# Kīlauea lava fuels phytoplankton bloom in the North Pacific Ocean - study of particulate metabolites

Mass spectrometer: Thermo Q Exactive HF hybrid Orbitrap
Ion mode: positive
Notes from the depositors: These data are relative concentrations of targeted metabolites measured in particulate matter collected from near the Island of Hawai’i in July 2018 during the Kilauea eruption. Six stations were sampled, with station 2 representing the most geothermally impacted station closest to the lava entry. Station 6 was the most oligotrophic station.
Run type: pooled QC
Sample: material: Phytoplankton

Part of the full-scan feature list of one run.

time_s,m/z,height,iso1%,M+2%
114,99.0141,1.0e5,-,-
114,167.0700,4.9e4,-,-
115,141.9835,8.1e4,-,-
115,222.5711,4.5e4,-,-
115,155.9746,3.8e4,-,-
115,181.0858,4.0e4,-,-
115,199.0965,3.3e4,-,-
116,133.9747,6.1e4,-,-
116,214.1151,6.1e4,-,-
116,167.0702,4.5e4,-,-
116,111.9687,2.0e5,-,-
116,268.1543,3.6e4,-,-
117,208.1160,4.7e5,7,-
117,191.0894,4.6e5,7,-
117,141.9833,8.0e4,-,-
117,185.1171,4.9e4,-,-
117,209.1194,4.8e4,-,-
117,192.0928,4.3e4,-,-
117,188.0706,8.2e5,13,-
117,200.9724,1.7e5,-,-
117,146.0600,4.7e4,-,-
117,232.9281,3.7e4,-,-
117,227.0791,3.6e4,-,-
117,160.0968,3.3e4,-,-
118,130.0652,3.6e4,-,-
118,171.1015,1.0e5,-,-
118,144.0808,4.2e4,-,-
118,168.1230,3.3e4,-,-
118,111.0206,4.7e5,-,-
118,227.1753,3.9e4,-,-
119,184.9856,1.8e5,-,-
119,115.0756,9.8e4,-,-
119,99.0141,8.7e4,-,-
119,141.9833,6.9e4,-,-
119,148.1121,5.2e4,-,-
119,391.0305,3.5e4,-,-
120,200.9910,4.5e4,-,-
120,161.9695,3.3e4,-,-
120,141.9836,8.0e4,-,-
121,208.1332,3.5e4,-,-
121,174.9566,8.3e4,-,-
121,185.1172,6.7e4,-,-
121,246.1700,3.8e4,-,-
121,260.9244,3.6e4,-,-
122,208.5750,3.4e4,-,-
123,99.0141,9.8e4,-,-
123,200.9912,4.6e4,-,-
123,221.1536,3.5e4,-,-
123,113.0359,3.5e4,-,-
124,167.0702,4.6e4,-,-
124,150.0852,4.4e4,-,-
124,168.0957,4.2e4,-,-
124,167.0339,3.3e4,-,-
125,123.0441,3.9e4,-,-
126,327.2014,2.5e5,-,-
126,99.0141,9.5e4,-,-
127,372.2594,8.8e4,-,-
127,349.1834,9.1e4,-,-
127,348.9327,3.8e4,-,-
127,303.8838,1.1e5,-,-
127,328.2048,4.5e4,-,-
127,241.2162,3.7e4,-,-
128,253.1911,4.5e5,16,-
128,314.0919,3.8e4,-,-
128,298.0969,2.3e5,11,-
129,181.0859,4.4e4,-,-
130,161.9695,3.4e4,-,-
131,358.2072,9.7e4,-,-
131,141.9835,8.2e4,-,-
132,268.1543,3.5e4,-,-
132,189.0596,3.4e4,-,-
132,227.1754,1.7e5,15,-
132,216.0941,1.5e5,-,-
133,99.0141,7.9e4,-,-
133,200.9909,4.6e4,-,-
134,284.1493,1.1e5,-,-
134,111.5219,4.5e4,-,-
134,185.1172,5.9e4,-,-
134,158.1176,5.4e4,-,-
135,157.0859,9.9e4,-,-
135,157.9739,4.1e4,-,-
136,141.9835,7.7e4,-,-
136,214.1150,6.6e4,-,-
136,122.0195,2.6e5,-,-
136,200.9911,3.7e4,-,-
136,111.5221,4.9e4,-,-
137,99.0141,8.9e4,-,-
137,372.1866,3.8e4,-,-
137,171.1015,8.7e4,-,-
137,108.5179,3.7e4,-,-
137,172.9960,3.4e4,-,-
138,214.9005,3.5e4,-,-
138,213.2829,3.5e4,-,-
138,176.9522,3.3e4,-,-
139,200.9903,4.1e4,-,-
139,391.0306,3.9e4,-,-
139,157.0859,1.0e5,-,-
139,174.1125,8.6e4,-,-
139,156.1019,6.6e4,-,-
139,128.1071,6.2e4,-,-
